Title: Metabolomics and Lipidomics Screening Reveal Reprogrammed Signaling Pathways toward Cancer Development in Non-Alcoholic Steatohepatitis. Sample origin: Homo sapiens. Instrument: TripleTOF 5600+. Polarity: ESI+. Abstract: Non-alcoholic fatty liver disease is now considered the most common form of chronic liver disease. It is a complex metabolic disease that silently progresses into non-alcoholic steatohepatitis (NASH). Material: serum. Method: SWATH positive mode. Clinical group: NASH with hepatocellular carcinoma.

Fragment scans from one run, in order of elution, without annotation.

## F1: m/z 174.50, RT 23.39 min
158.1556 100
161.1307 22
93.0674 21
135.1078 19
149.0239 17
153.1507 16
164.1062 16
163.0395 13
165.1100 13
73.0655 13
158.0986 12
128.0543 10
168.0921 10
159.1546 10
91.0541 10
143.0770 10
152.1436 9
130.0689 9
96.0849 9
159.0845 8
57.0690 8
171.1362 8
121.0312 8
161.0969 8
157.0862 8
81.0695 7
163.1214 7
102.0938 7
59.0508 7
95.0875 6
107.0875 6
117.0614 6
55.0553 6
115.0536 6
121.0856 6
142.0615 5

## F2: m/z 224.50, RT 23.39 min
149.0234 100
168.1068 73
163.1479 72
221.1791 70
207.1699 63
81.0698 62
205.1559 58
133.1000 55
206.1477 54
149.1305 54
79.0525 48
145.0979 46
67.0557 44
189.1635 43
135.1131 40
95.0848 37
93.0686 36
151.1493 35
149.0965 35
139.1057 30
137.1340 29
181.1218 25
173.0849 25
167.0994 24
163.1145 24
161.1294 24
159.1182 24
109.1060 23
107.0800 23
77.0401 22
219.1725 19
220.1805 19
213.0845 18
83.0854 17
177.1233 17
115.0494 13

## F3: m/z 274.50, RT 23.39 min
149.0219 100
251.2026 25
270.2801 17
150.0288 17
256.2993 13
81.0702 11
205.0871 8
67.0513 8
145.1024 8
135.1166 7
181.1198 7
95.0869 6
121.1011 5
119.0831 5
252.2010 5
69.0665 5
123.1114 5
233.1949 5
125.0965 5
263.2390 4
245.2323 4
149.1309 4
191.1424 3
79.0541 3
93.0707 3
165.0911 3
55.0528 3
85.0992 3
137.1356 3
133.0999 3
131.0752 3
121.0654 3
267.1924 3
97.1010 2
161.1276 2
147.1212 2

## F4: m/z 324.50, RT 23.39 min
311.2605 100
95.0842 42
81.0716 38
55.0538 21
111.1194 15

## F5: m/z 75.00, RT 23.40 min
60.0444 100
59.0539 23
53.0402 23
61.0439 20
70.0641 19
58.0259 10
58.0654 10
51.0235 9
73.0660 8
72.0445 8
67.0577 8
72.0830 7
52.0285 7
55.0513 6
69.0422 6
56.0474 4
71.0706 2

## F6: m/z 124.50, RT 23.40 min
122.0934 100
73.0634 83
93.0558 76
109.0090 62
108.0773 62
107.0717 62
119.0677 53
77.0351 45
106.0643 42
60.0451 41
59.0485 40
72.0788 36
100.0734 36
65.0385 34
91.0525 34
92.0473 32
109.0740 27
80.0491 26
122.0686 21
120.0776 21
115.0565 21
114.0901 21
61.0383 19
78.0334 19
55.0171 17
103.0525 16
67.0491 16
74.0632 15
79.0518 14
68.0450 13
55.0544 13
95.0539 13
120.0439 12
88.0768 12
63.0195 11
70.0634 11

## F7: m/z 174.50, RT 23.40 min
158.1512 100
158.0975 18
159.1545 16
135.1145 15
117.0630 13
170.0920 13
149.0236 13
115.0528 10
165.0665 9
169.0823 9
121.0866 8
93.0679 8
172.1094 8
163.0406 7
130.0631 7
152.1438 7
73.0625 7
128.0594 7
102.0919 6
57.0676 6
81.0664 6
163.1248 6
67.0559 6
77.0393 5
59.0475 5
80.0652 5
111.0762 5
135.0955 5
172.1692 5
69.0706 5
107.0862 4
122.0978 4
95.0814 4
166.0750 4
165.1155 4
92.0490 4

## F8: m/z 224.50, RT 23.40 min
149.0219 100
81.0671 60
207.1748 39
135.1158 34
177.1239 33
161.1304 32
159.0674 31
93.0707 30
121.1020 30
150.0242 28
181.1226 28
173.0757 27
95.0819 25
149.1300 23
189.1619 23
167.1158 22
145.0984 20
109.1065 20
137.0976 19
105.0673 19
127.0564 19
221.1140 19
119.0874 18
158.1497 16
67.0557 15
151.1499 15
149.1002 15
83.0867 15
79.0512 15
115.0569 13
163.1081 13
219.1716 12
217.0984 12
177.0481 11
158.0342 10
153.0885 10

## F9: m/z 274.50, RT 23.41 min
149.0252 100
251.1996 73
149.1356 29
81.0723 19
150.0294 16
121.1024 16
135.1191 12
265.2339 11
95.0849 11
163.1004 11
233.1918 11
131.0817 10
145.1018 9
133.1041 9
109.1000 9
93.0695 8
191.1834 8
67.0544 8
135.0806 7
173.1389 7
159.1216 7
259.2082 7
256.3060 7
137.1373 7
79.0544 6
205.0861 6
69.0708 5
123.1173 5
252.2010 4
107.0897 4
223.1704 4
83.0828 4
149.0995 3
147.1161 3
71.0510 3
263.2344 2

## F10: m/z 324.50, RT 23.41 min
310.3095 100
313.2844 60
67.0584 37
95.0856 33
110.1138 24
297.2428 20
86.0620 11

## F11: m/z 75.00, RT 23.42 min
60.0447 100
59.0591 57
72.0828 19
70.0661 15
72.0473 12
59.0475 11
69.0454 11
55.0507 8
53.0390 7
50.0158 6
61.0383 6
58.0269 6
51.0249 5

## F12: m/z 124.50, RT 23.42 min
72.0786 100
109.0092 92
121.0867 89
60.0442 89
108.0811 87
120.0778 78
77.0382 78
122.0954 73
107.0721 58
59.0466 53
81.0671 44
65.0361 42
80.0517 42
78.0343 39
109.0781 38
73.0635 38
106.0639 33
67.0550 32
93.0562 31
110.0583 31
103.0499 30
91.0505 28
61.0402 27
51.0201 26
94.0590 26
58.0290 26
104.0527 25
92.0481 21
114.0961 21
111.1150 21
66.0469 20
94.0241 19
70.0611 16
71.0480 16
120.0452 16
110.0227 15

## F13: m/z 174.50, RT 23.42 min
158.1527 100
159.1578 16
117.0571 16
170.0976 15
172.1032 11
153.1246 11
102.0927 10
107.0804 9
152.1430 8
149.0264 8
156.0843 8
158.0991 7
133.0931 6
146.0766 6
135.0980 6
73.0632 5
123.0829 5
121.0857 5
159.0764 5
131.0780 5
154.0581 5
151.1309 5
151.1045 5
147.0888 5
130.0654 4
121.0306 4
117.0894 4
81.0701 4
167.1106 4
166.9827 4
164.1072 4
161.1333 4
163.0363 4
162.1350 4
89.0587 4
160.1094 4

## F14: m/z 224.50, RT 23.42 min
205.1572 100
220.1932 82
219.1655 82
67.0537 74
159.0497 70
149.0178 68
133.0982 61
155.0659 60
135.1134 57
55.0514 54
107.0853 54
121.1010 50
131.0891 48
150.0274 43
181.1222 42
217.1061 41
137.1321 41
93.0695 41
207.1606 40
81.0679 38
185.0745 38
145.0985 33
134.1015 32
221.1520 31
215.1779 31
206.1475 30
195.1187 29
189.1668 29
177.0539 28
173.0730 27
95.0825 27
96.0839 27
163.1219 27
161.1260 26
149.0978 25
149.1298 25

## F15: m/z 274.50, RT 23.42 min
149.0230 100
251.2018 55
149.1259 24
252.2056 21
67.0561 20
81.0724 19
135.1170 17
121.0285 15
205.0852 14
95.0854 12
163.1134 12
121.1058 11
195.1405 11
145.1000 10
206.0887 10
270.2763 9
261.2245 9
93.0675 9
177.1353 8
79.0565 8
107.0852 8
197.1142 8
57.0699 7
173.1364 7
123.1201 7
263.2379 7
137.1341 6
137.0977 6
117.0720 6
201.0466 6
150.0306 5
167.1039 4
263.2534 4
55.0531 4
185.1129 4
181.1228 4

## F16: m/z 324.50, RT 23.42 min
310.3147 100
135.1239 66
57.0685 32

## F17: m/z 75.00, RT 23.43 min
60.0427 100
70.0638 23
53.0410 21
59.0483 20
72.0759 18
51.0204 15
55.0530 13
65.0390 12
60.0785 11
63.9990 8
56.0527 8
59.0595 7
69.0430 6
68.0504 4
58.0280 3

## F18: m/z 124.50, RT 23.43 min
122.0952 100
77.0378 55
108.0772 46
73.0646 38
109.0745 32
72.0793 30
121.0984 28
96.0802 27
65.0384 25
114.0890 24
93.0562 21
100.0732 20
95.0402 20
59.0493 19
91.0545 18
107.0684 18
102.0343 17
78.0337 17
109.0076 17
92.0492 16
55.0536 14
60.0423 11
79.0531 11
58.0669 9
58.0295 9
103.0530 8
68.9778 7
120.0808 7
111.0450 7
106.0604 7
102.0786 7
94.0693 7
51.0226 6
69.0704 6
69.0447 6
66.0464 5

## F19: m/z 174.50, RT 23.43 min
158.1545 100
149.0220 18
152.1445 16
135.1098 16
121.0876 13
158.0954 11
163.1237 11
102.0908 11
132.0798 10
163.0340 9
159.1624 9
73.0649 8
150.0183 8
161.1230 8
93.0522 7
159.1065 7
157.0806 6
142.0757 6
131.0510 6
57.0673 5
155.0953 5
89.0539 5
154.1224 5
95.0813 5
79.0558 5
172.1111 4
168.0886 4
71.0491 4
160.1066 4
119.0858 4
150.1284 4
151.0614 4
117.0598 4
106.0735 3
172.1684 3
171.0808 3

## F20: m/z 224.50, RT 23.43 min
205.1588 100
149.0230 99
189.1608 92
81.0705 91
119.0865 80
67.0538 69
217.0992 66
131.0834 64
121.1009 62
207.1687 60
215.1719 57
133.0997 55
164.0702 54
220.1907 49
214.0837 49
93.0714 49
91.0516 40
123.0878 37
149.0988 34
57.0713 34
177.0527 30
159.1120 28
79.0556 27
95.0843 27
146.0630 27
135.1173 26
137.1341 26
219.1699 25
141.0004 23
105.0694 23
101.0630 22
179.1459 22
171.1139 22
139.0375 20
121.0281 18
69.0717 18

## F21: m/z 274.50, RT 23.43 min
149.0241 100
251.2033 58
67.0551 26
81.0688 23
135.1120 18
95.0854 16
107.0878 14
177.1266 14
149.1254 12
123.1132 12
121.1043 11
163.1093 11
137.1329 8
245.2237 8
215.1781 7
181.1246 7
151.1430 6
121.0259 6
150.0263 5
101.0623 5
149.0978 4
233.1907 4
93.0694 3
147.1152 3
133.0970 3
256.2972 3
57.0713 3
205.0904 2
183.1181 2
161.1260 2

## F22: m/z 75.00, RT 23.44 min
60.0451 100
59.0601 86
69.0454 32
51.0210 31
70.0639 20
65.0384 17
72.0425 16
53.0340 14
60.0811 10
56.0485 10
55.0531 5
73.0557 4

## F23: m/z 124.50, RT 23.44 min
108.0825 100
93.0556 74
109.0757 69
122.0972 64
106.0667 57
107.0769 49
73.0659 48
109.0135 47
65.0373 47
77.0399 38
100.0779 37
60.0452 37
79.0555 37
121.0913 36
72.0838 35
114.0914 31
86.0685 29
59.0493 28
78.0323 27
94.0635 24
80.0508 22
110.0574 21
103.0524 21
67.0427 19
120.0795 18
119.0706 18
111.0847 17
91.0534 16
111.0657 13
51.0242 12
56.0497 11
118.0680 9
66.0468 7
53.0366 6
92.0497 6
83.0859 6

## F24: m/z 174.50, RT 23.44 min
158.1548 100
102.0917 23
156.0792 22
142.9932 19
135.1141 18
163.1245 16
149.0229 14
164.1430 14
159.1573 14
73.0655 13
170.1010 12
121.0264 12
158.0953 12
172.1058 11
163.0416 11
57.0704 11
152.1488 11
121.0684 10
107.0792 10
142.0643 9
136.0261 9
93.0554 9
171.0970 8
167.1157 8
95.0851 6
168.1414 6
162.1275 6
89.0607 6
150.0164 6
122.0868 5
67.0520 5
58.0677 5
93.0698 5
81.0665 4
74.0659 4
165.1353 4

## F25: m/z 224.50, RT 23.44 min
149.0272 100
207.1602 59
163.1498 52
81.0758 48
220.2013 43
109.1084 43
145.1086 42
205.1580 42
203.1123 38
67.0546 34
173.0793 31
161.1357 30
163.1180 22
159.0993 22
137.1356 21
117.0758 19
149.0914 18
55.0550 17
219.1882 17
91.0557 17
189.1579 16
177.0574 16
175.1552 15
135.1131 14
133.1023 13
123.1204 13
97.0663 11
85.0287 11
141.0031 10
129.0644 10
121.1020 10
119.0851 10
204.1568 8
163.1028 7
153.1250 7
128.0563 7

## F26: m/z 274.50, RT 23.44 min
149.0204 100
251.2009 38
81.0696 22
205.1872 16
150.0285 10
256.3044 10
95.0839 9
135.1200 9
195.1401 9
67.0533 8
149.1243 8
252.2053 7
245.0928 6
163.1090 5
123.1158 5
259.2034 5
251.1724 5
105.0653 5
109.0995 4
57.0691 4
55.0527 4
181.1274 3
263.2365 3
239.1554 3
107.0842 3
167.1120 3
145.0957 3
137.1339 2
121.0964 2

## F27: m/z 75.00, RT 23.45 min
60.0429 100
59.0559 40
69.0431 16
61.0407 16
72.0414 15
72.0781 11
65.0371 11
53.0381 10
56.0537 7
60.0796 5
58.0651 5
51.0224 5
70.0640 5
67.0514 4
50.0151 3
55.0544 2

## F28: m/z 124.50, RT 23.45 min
122.0963 100
108.0794 67
107.0734 60
106.0646 55
109.0133 42
59.0512 41
72.0822 40
73.0654 35
77.0409 34
60.0448 34
65.0404 27
103.0524 26
109.0719 25
93.0562 25
91.0531 22
119.0750 21
79.0511 20
94.0651 19
120.0779 16
105.0394 13
100.0765 13
68.0457 12
81.0678 12
121.0964 11
121.0280 11
113.1102 10
105.0685 10
95.0387 9
89.0582 9
58.0287 9
51.0233 8
121.0761 7
101.0579 6
86.0658 6
78.0348 6
70.0704 5

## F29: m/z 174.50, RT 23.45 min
158.1565 100
152.1434 23
159.1583 20
102.0907 17
149.0256 15
159.1017 13
135.1062 13
117.0590 12
161.0988 12
107.0822 11
158.0972 11
73.0650 11
172.1026 11
171.1467 10
170.0953 10
161.1311 9
131.1042 8
121.0961 8
171.1081 8
162.1293 8
150.0295 8
153.1442 8
59.0489 7
132.0795 7
115.0523 7
106.0704 6
153.1023 6
145.0677 6
81.0716 6
77.0406 5
163.0854 5
164.1451 5
152.1027 5
150.0925 5
143.0794 4
139.1172 4

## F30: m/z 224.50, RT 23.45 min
205.1593 100
149.0217 60
121.1058 52
207.1684 39
135.1187 37
67.0537 30
189.1643 28
105.0663 28
201.1513 25
149.1143 25
137.1395 21
220.1824 20
118.0711 19
81.0698 18
95.0841 17
69.0716 15
158.0245 14
219.1756 13
210.0934 13
206.1573 13
119.0882 12
79.0542 12
155.0762 11
135.0744 10
133.1023 10
57.0700 10
217.1161 10
203.1057 10
177.0491 9
97.0969 9
91.0544 9
83.0866 8
140.9997 8
72.0801 8
221.1516 7
203.1451 6

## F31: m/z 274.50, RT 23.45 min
149.0229 100
251.1978 41
150.0262 20
67.0543 18
147.1180 17
95.0854 15
81.0703 15
215.1757 13
121.0990 10
135.1166 9
123.1177 9
233.1808 8
55.0547 8
109.1014 7
195.1370 7
105.0692 7
263.2424 7
181.1140 7
149.1296 6
132.0892 6
69.0692 6
261.2286 6
107.0874 5
235.1928 5
205.0840 5
169.1225 4
57.0691 4
122.1070 4
119.0861 4
163.1137 3
93.0706 3
149.0900 3
68.0589 3
245.2233 3
191.1735 2

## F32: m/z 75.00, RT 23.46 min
60.0453 100
61.0409 22
72.0461 20
59.0496 15
52.9987 14
53.0414 12
59.0610 10
72.0807 10
69.0365 9
65.0382 8
58.0302 6
51.0224 5
70.0682 5
67.0539 5
58.0635 4
63.9961 2
60.0834 2
54.0411 2

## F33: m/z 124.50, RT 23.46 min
108.0804 100
122.0957 72
93.0571 52
100.0770 48
109.0752 42
109.0090 42
73.0655 40
79.0544 39
106.0671 38
65.0382 34
94.0657 32
91.0542 31
114.0882 30
120.0789 26
66.0456 25
107.0707 23
121.0858 20
80.0489 17
102.0894 15
101.0639 15
69.0709 14
78.0340 13
51.0212 12
60.0473 11
59.0528 11
93.0313 11
67.0411 9
120.0431 8
72.0820 8
50.0157 8
110.0103 8
103.0526 7
57.0344 7
85.0784 7
77.0383 6
53.0398 5

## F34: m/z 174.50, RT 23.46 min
158.1521 100
170.0961 24
149.0225 20
135.1007 18
158.0954 18
151.1091 14
73.0619 14
156.0841 13
121.0827 11
157.0930 10
102.0919 10
161.1064 9
150.0358 8
107.0820 8
120.0762 8
120.0902 8
164.1138 7
162.1236 7
152.1417 7
69.0677 6
57.0682 6
171.1473 5
59.0460 5
165.0831 5
163.1266 5
71.0520 5
159.0819 5
159.1638 5
151.1258 5
117.1020 4
105.0651 4
78.0338 4
171.0975 4
164.1391 4
162.0866 4
89.0597 3

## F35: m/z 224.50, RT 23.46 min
149.0235 100
221.1333 57
123.1175 53
189.1118 53
161.0920 49
205.1609 48
219.1741 43
207.1751 42
158.1535 36
137.0664 34
95.0837 33
93.0660 28
181.1229 26
179.1441 26
67.0521 24
79.0545 21
119.0833 21
105.0666 20
161.1340 18
81.0705 17
135.1152 17
217.1008 14
208.1762 14
195.1307 13
149.0842 12
127.1155 11
117.0745 10
109.0953 10
77.0315 8
59.0502 7
57.0724 7
55.0549 7

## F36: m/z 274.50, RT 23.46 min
149.0233 100
251.1984 41
81.0700 17
256.2816 13
149.1051 12
107.0804 11
205.0880 11
252.2104 11
121.1023 10
135.1198 10
131.0907 9
121.0272 8
150.0254 8
137.1375 8
133.0961 8
119.0824 7
110.0696 7
109.1041 5
224.1000 5
123.1166 5
67.0539 4
201.0489 4
95.0852 2
181.1248 2
174.1348 2
159.1175 2
150.1032 2

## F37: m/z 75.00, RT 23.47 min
60.0431 100
59.0601 27
61.0345 21
70.0639 15
69.0482 13
65.0419 12
53.0380 11
51.0216 8
54.0359 7
53.0034 7
58.0291 4
52.0326 4
72.0450 3
55.0554 3

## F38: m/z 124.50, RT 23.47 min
122.0950 100
108.0782 77
93.0557 61
109.0765 53
109.0099 51
73.0628 51
60.0441 49
77.0381 48
72.0805 47
65.0381 46
59.0485 39
106.0630 36
91.0505 34
107.0663 31
81.0692 29
121.0873 28
92.0494 27
95.0458 25
67.0505 23
114.0909 21
78.0368 17
120.0791 17
80.0499 15
117.0654 14
57.0341 14
55.0540 13
100.0710 13
68.0554 13
82.0646 12
71.0462 11
110.0572 11
103.0536 10
104.0681 10
79.0542 10
51.0215 10
97.0665 10

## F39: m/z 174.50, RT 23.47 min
158.1530 100
152.1443 28
102.0905 25
156.0806 19
135.1038 19
170.0961 19
115.0560 18
158.0987 17
159.1513 12
172.1044 11
171.1470 11
163.0430 10
149.0211 10
59.0485 9
121.0312 9
149.1238 8
67.0516 8
111.1151 6
57.0712 6
107.0766 6
162.0882 5
162.1278 5
163.1102 5
157.0826 5
156.1459 5
151.1154 5
137.1259 5
132.0831 5
73.0647 4
84.0823 4
78.0512 4
153.0782 3
137.0614 3
134.0983 3
130.0701 3
157.1039 3

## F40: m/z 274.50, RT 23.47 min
149.0238 100
205.0892 31
251.2069 14
270.2842 13
150.0265 10
177.1290 9
189.1700 6
183.1393 6
67.0547 6
57.0709 6
81.0705 6
263.2463 6
109.1017 6
247.1650 6
135.1261 5
117.0699 5
175.1201 5
173.1076 5
93.0718 5
159.1104 4
141.1236 4
121.1020 4
149.1376 3
83.0920 2
133.1016 2
